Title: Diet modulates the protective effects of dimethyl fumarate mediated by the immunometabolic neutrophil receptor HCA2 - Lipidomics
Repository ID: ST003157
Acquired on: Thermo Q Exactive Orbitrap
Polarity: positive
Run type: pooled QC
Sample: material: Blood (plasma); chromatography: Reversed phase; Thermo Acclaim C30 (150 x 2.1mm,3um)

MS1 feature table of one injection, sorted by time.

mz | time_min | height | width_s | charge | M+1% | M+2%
968.710 | 14.32 | 3.8e5 | 13 | 1 | 72 | -
828.692 | 14.37 | 2.0e6 | 14 | 1 | 50 | -
666.639 | 14.37 | 1.9e6 | 14 | 1 | 45 | 12
900.683 | 14.37 | 7.3e5 | 17 | 1 | 50 | 21
778.656 | 14.37 | 7.2e5 | 13 | 1 | 50 | -
1181.825 | 14.37 | 5.5e5 | 14 | 1 | 71 | 23
796.669 | 14.37 | 4.8e5 | 13 | 1 | 56 | -
1203.806 | 14.37 | 4.2e5 | 11 | 1 | 69 | -
832.698 | 14.37 | 4.1e5 | 19 | 1 | 24 | -
648.628 | 14.37 | 3.5e5 | 14 | 1 | 53 | -
616.603 | 14.37 | 3.0e5 | 13 | 1 | 45 | -
822.636 | 14.41 | 7.7e6 | 21 | 1 | 50 | -
641.587 | 14.41 | 2.7e6 | 23 | 1 | 45 | 11
832.621 | 14.41 | 8.7e5 | 15 | 1 | 53 | -
936.704 | 14.41 | 7.4e5 | 14 | 1 | 61 | -
1078.973 | 14.46 | 8.9e6 | 12 | 1 | 70 | 28
531.477 | 14.46 | 8.6e6 | 12 | 1 | 41 | 9
569.432 | 14.46 | 8.5e6 | 15 | 1 | 39 | 9
782.605 | 14.46 | 8.4e6 | 12 | 1 | 49 | 10
1083.929 | 14.46 | 4.8e6 | 12 | 1 | 80 | 30
663.452 | 14.46 | 9.8e5 | 37 | 1 | 47 | 13
535.472 | 14.46 | 9.2e5 | 12 | 1 | 35 | -
492.441 | 14.46 | 7.6e5 | 12 | - | - | -
844.619 | 14.46 | 7.5e5 | 21 | 1 | 52 | -
479.409 | 14.46 | 6.5e5 | 12 | - | - | -
685.551 | 14.46 | 5.3e5 | 96 | 1 | 41 | -
894.556 | 14.46 | 4.9e5 | 12 | - | - | -
1099.902 | 14.46 | 4.3e5 | 15 | 1 | 91 | -
744.590 | 14.46 | 4.0e5 | 12 | 1 | 51 | -
704.557 | 14.46 | 3.9e5 | 15 | - | - | -
576.536 | 14.46 | 3.5e5 | 18 | - | - | -
401.341 | 14.46 | 2.8e5 | 12 | - | - | -
359.330 | 14.46 | 2.6e5 | 12 | - | - | -
712.489 | 14.46 | 2.2e5 | 77 | - | - | -
748.621 | 14.51 | 6.8e6 | 28 | 1 | 46 | 12
591.495 | 14.51 | 3.8e6 | 13 | 1 | 40 | -
756.590 | 14.51 | 1.6e6 | 13 | 1 | 52 | -
889.639 | 14.51 | 1.1e6 | 19 | 1 | 46 | -
752.639 | 14.51 | 8.1e5 | 16 | 1 | 48 | -
793.633 | 14.51 | 6.9e5 | 16 | - | - | -
770.645 | 14.51 | 5.6e5 | 45 | 1 | 46 | -
1030.684 | 14.51 | 5.4e5 | 13 | - | - | -
957.626 | 14.51 | 4.9e5 | 22 | - | - | -
615.568 | 14.51 | 3.6e5 | 13 | - | - | -
1025.614 | 14.51 | 3.2e5 | 16 | - | - | -
590.586 | 14.51 | 3.2e5 | 13 | - | - | -
778.572 | 14.51 | 3.0e5 | 16 | - | - | -
690.508 | 14.51 | 2.8e5 | 89 | 1 | 43 | -
1093.600 | 14.51 | 2.4e5 | 21 | - | - | -
577.518 | 14.57 | 1.0e7 | 13 | 1 | 41 | 8
986.720 | 14.57 | 8.9e6 | 13 | 1 | 65 | 23
612.556 | 14.57 | 5.9e6 | 13 | 1 | 42 | -
821.649 | 14.57 | 5.0e6 | 21 | - | - | -
730.574 | 14.57 | 3.7e6 | 16 | 1 | 49 | -
1147.981 | 14.57 | 2.4e6 | 13 | - | - | -
640.623 | 14.57 | 1.7e6 | 13 | 1 | 46 | -
1008.702 | 14.57 | 1.0e6 | 13 | 1 | 62 | -
752.556 | 14.57 | 8.8e5 | 13 | 1 | 47 | -
313.273 | 14.57 | 7.2e5 | 13 | - | - | -
627.533 | 14.57 | 6.4e5 | 13 | - | - | -
774.540 | 14.57 | 5.4e5 | 13 | - | - | -
575.501 | 14.57 | 2.5e5 | 21 | - | - | -
834.635 | 14.57 | 2.2e5 | 18 | - | - | -
667.526 | 14.62 | 3.3e6 | 13 | 1 | 50 | -
828.587 | 14.62 | 2.5e6 | 13 | 1 | 49 | -
339.288 | 14.62 | 2.1e6 | 16 | 1 | 21 | -
665.585 | 14.62 | 1.8e6 | 16 | 1 | 46 | -
850.570 | 14.62 | 1.5e6 | 13 | - | - | -
662.571 | 14.62 | 1.2e6 | 13 | 1 | 56 | -
617.584 | 14.62 | 9.6e5 | 16 | 1 | 50 | -
972.732 | 14.62 | 7.2e5 | 12 | - | - | -
986.545 | 14.62 | 4.1e5 | 13 | - | - | -
838.591 | 14.62 | 3.6e5 | 16 | 1 | 63 | -
603.534 | 14.67 | 1.2e7 | 16 | 1 | 42 | 10
411.346 | 14.67 | 1.2e7 | 15 | 1 | 29 | -
439.377 | 14.67 | 1.1e7 | 12 | 1 | 30 | -
638.570 | 14.67 | 9.4e6 | 16 | 1 | 42 | 11
649.479 | 14.67 | 8.9e6 | 12 | 1 | 41 | -
1239.062 | 14.67 | 3.6e6 | 12 | - | - | -
854.660 | 14.67 | 8.2e5 | 29 | - | - | -
864.606 | 14.67 | 2.9e5 | 16 | - | - | -
850.666 | 14.73 | 1.2e7 | 22 | 1 | 56 | 14
796.618 | 14.73 | 3.0e6 | 15 | 1 | 52 | -
802.573 | 14.73 | 2.2e6 | 12 | - | - | -
872.649 | 14.73 | 2.2e6 | 15 | 1 | 61 | -
1039.628 | 14.73 | 1.2e6 | 30 | 1 | 51 | -
794.642 | 14.73 | 1.2e6 | 40 | - | - | -
770.603 | 14.73 | 8.9e5 | 24 | - | - | -
820.618 | 14.73 | 6.9e5 | 22 | - | - | -
903.652 | 14.77 | 1.3e7 | 23 | 1 | 54 | 14
846.632 | 14.77 | 7.0e6 | 20 | 1 | 52 | -
1446.182 | 14.77 | 6.0e6 | 19 | 1 | 92 | 53
1456.201 | 14.77 | 5.0e6 | 9 | 1 | 101 | 48
1593.264 | 14.77 | 4.0e6 | 13 | 1 | 108 | 74
828.643 | 14.77 | 3.9e6 | 19 | 1 | 54 | 15
798.636 | 14.77 | 3.7e6 | 19 | - | - | -
776.590 | 14.77 | 2.2e6 | 16 | 1 | 41 | -
971.640 | 14.77 | 2.1e6 | 26 | 1 | 59 | -
1615.245 | 14.77 | 1.5e6 | 13 | 1 | 106 | 76
1620.285 | 14.77 | 1.1e6 | 13 | 1 | 88 | -
917.672 | 14.77 | 1.0e6 | 20 | 1 | 47 | -
916.677 | 14.77 | 7.6e5 | 15 | - | - | -
893.678 | 14.77 | 4.2e5 | 15 | - | - | -
1242.003 | 14.83 | 9.8e6 | 13 | 2 | 195 | -
876.682 | 14.83 | 8.8e6 | 16 | 1 | 53 | 15
1275.997 | 14.83 | 4.7e6 | 13 | 2 | 131 | -
851.636 | 14.83 | 3.6e6 | 19 | 1 | 71 | 24
1716.328 | 14.83 | 3.5e6 | 16 | 1 | 148 | 74
1637.330 | 14.83 | 3.0e6 | 13 | 1 | 138 | 103
836.165 | 14.83 | 2.7e6 | 16 | - | - | -
795.674 | 14.83 | 2.1e6 | 13 | 1 | 60 | -
1660.314 | 14.83 | 1.9e6 | 13 | 1 | 103 | 59
1684.338 | 14.83 | 1.6e6 | 10 | - | - | -
1635.322 | 14.83 | 1.2e6 | 19 | 1 | 90 | -
1309.991 | 14.83 | 1.1e6 | 16 | 2 | 205 | -
815.769 | 14.83 | 9.9e5 | 16 | - | - | -
1344.485 | 14.83 | 9.6e5 | 16 | 2 | 91 | -
1271.489 | 14.83 | 9.0e5 | 16 | 2 | 88 | -
836.603 | 14.83 | 7.7e5 | 19 | - | - | -
1248.491 | 14.83 | 7.6e5 | 13 | - | - | -
869.657 | 14.83 | 6.8e5 | 13 | 2 | 90 | -
872.731 | 14.83 | 6.7e5 | 16 | - | - | -
1692.325 | 14.83 | 5.8e5 | 20 | - | - | -
1284.493 | 14.83 | 5.8e5 | 16 | 2 | 138 | -
913.608 | 14.83 | 5.6e5 | 16 | 1 | 90 | -
718.609 | 14.83 | 5.3e5 | 20 | - | - | -
1141.928 | 14.83 | 5.3e5 | 13 | - | - | -
1378.467 | 14.83 | 5.3e5 | 13 | - | - | -
985.658 | 14.83 | 3.4e5 | 26 | - | - | -
921.645 | 14.83 | 3.4e5 | 16 | - | - | -
1506.899 | 14.87 | 1.0e7 | 17 | 1 | 82 | 41
962.718 | 14.87 | 5.5e6 | 14 | 1 | 61 | -
1578.122 | 14.87 | 2.5e6 | 14 | 1 | 82 | -
744.625 | 14.87 | 2.4e6 | 19 | 1 | 47 | -
467.408 | 14.87 | 1.5e6 | 14 | - | - | -
1182.774 | 14.87 | 1.4e6 | 13 | - | - | -
835.747 | 14.87 | 1.2e6 | 19 | - | - | -
1244.503 | 14.87 | 1.1e6 | 14 | - | - | -
1545.264 | 14.87 | 1.0e6 | 10 | 1 | 86 | -
1183.280 | 14.87 | 6.7e5 | 13 | - | - | -
1306.476 | 14.87 | 3.1e5 | 16 | - | - | -
732.589 | 14.94 | 3.7e6 | 13 | 1 | 45 | 10
1653.311 | 14.94 | 1.5e6 | 14 | 1 | 119 | -
591.570 | 14.94 | 1.3e6 | 13 | - | - | -
898.666 | 14.94 | 8.3e5 | 23 | 1 | 45 | -
782.650 | 14.94 | 5.3e5 | 14 | - | - | -
935.590 | 14.94 | 4.6e5 | 35 | - | - | -
906.661 | 14.94 | 4.3e5 | 16 | - | - | -
1484.226 | 14.94 | 4.0e5 | 21 | - | - | -
994.725 | 15.00 | 2.5e6 | 10 | 1 | 56 | -
654.566 | 15.00 | 1.8e6 | 26 | - | - | -
808.622 | 15.00 | 1.4e6 | 26 | - | - | -
890.662 | 15.00 | 1.0e6 | 14 | 1 | 73 | -
1603.307 | 15.00 | 9.8e5 | 18 | 1 | 106 | -
664.587 | 15.00 | 7.3e5 | 14 | - | - | -
1107.618 | 15.00 | 4.7e5 | 14 | - | - | -
824.137 | 15.00 | 4.2e5 | 14 | - | - | -
812.614 | 15.05 | 1.2e7 | 21 | - | - | -
838.629 | 15.05 | 1.1e7 | 26 | 1 | 55 | -
1622.329 | 15.05 | 5.8e6 | 17 | 1 | 115 | 66
842.662 | 15.05 | 4.4e6 | 26 | 1 | 54 | 17
1625.285 | 15.05 | 2.0e6 | 24 | 1 | 92 | 49
906.617 | 15.05 | 1.6e6 | 26 | 1 | 53 | -
1600.355 | 15.05 | 1.6e6 | 10 | 1 | 109 | -
1599.265 | 15.05 | 1.5e6 | 13 | - | - | -
880.601 | 15.05 | 1.5e6 | 17 | 1 | 74 | -
864.644 | 15.05 | 1.1e6 | 23 | - | - | -
1690.315 | 15.05 | 8.7e5 | 10 | - | - | -
576.571 | 15.05 | 7.4e5 | 10 | - | - | -
1281.842 | 15.05 | 5.5e5 | 24 | - | - | -
828.677 | 15.05 | 5.2e5 | 21 | - | - | -
617.567 | 15.05 | 4.4e5 | 13 | - | - | -
948.590 | 15.05 | 3.2e5 | 16 | - | - | -
962.616 | 15.05 | 3.1e5 | 21 | - | - | -
877.638 | 15.11 | 7.5e6 | 16 | 1 | 52 | 14
1596.311 | 15.11 | 5.9e6 | 13 | 1 | 92 | 50
756.591 | 15.11 | 3.7e6 | 13 | 1 | 42 | -
643.527 | 15.11 | 2.2e6 | 17 | 1 | 38 | -
1575.335 | 15.11 | 1.7e6 | 13 | - | - | -
945.626 | 15.11 | 1.6e6 | 19 | 1 | 69 | -
1569.271 | 15.11 | 1.5e6 | 16 | 1 | 77 | 67
825.622 | 15.11 | 1.4e6 | 16 | - | - | -
819.694 | 15.11 | 1.2e6 | 13 | 1 | 54 | -
1013.613 | 15.11 | 1.1e6 | 19 | 1 | 50 | -
638.572 | 15.11 | 1.1e6 | 17 | - | - | -
750.576 | 15.11 | 9.5e5 | 16 | 1 | 38 | -
1591.247 | 15.11 | 9.1e5 | 16 | - | - | -
659.607 | 15.11 | 8.8e5 | 10 | - | - | -
1215.991 | 15.11 | 8.2e5 | 13 | 2 | 160 | -
894.630 | 15.11 | 7.6e5 | 35 | 1 | 60 | -
1618.268 | 15.11 | 7.1e5 | 30 | - | - | -
769.657 | 15.11 | 7.0e5 | 10 | - | - | -
1613.233 | 15.11 | 6.8e5 | 13 | 1 | 101 | -
778.575 | 15.11 | 6.2e5 | 10 | - | - | -
1432.195 | 15.11 | 6.0e5 | 13 | - | - | -
1610.302 | 15.11 | 5.8e5 | 24 | - | - | -
810.154 | 15.11 | 5.4e5 | 13 | - | - | -
1249.982 | 15.11 | 4.8e5 | 13 | - | - | -
771.641 | 15.11 | 4.0e5 | 16 | - | - | -
1082.606 | 15.11 | 3.6e5 | 19 | - | - | -
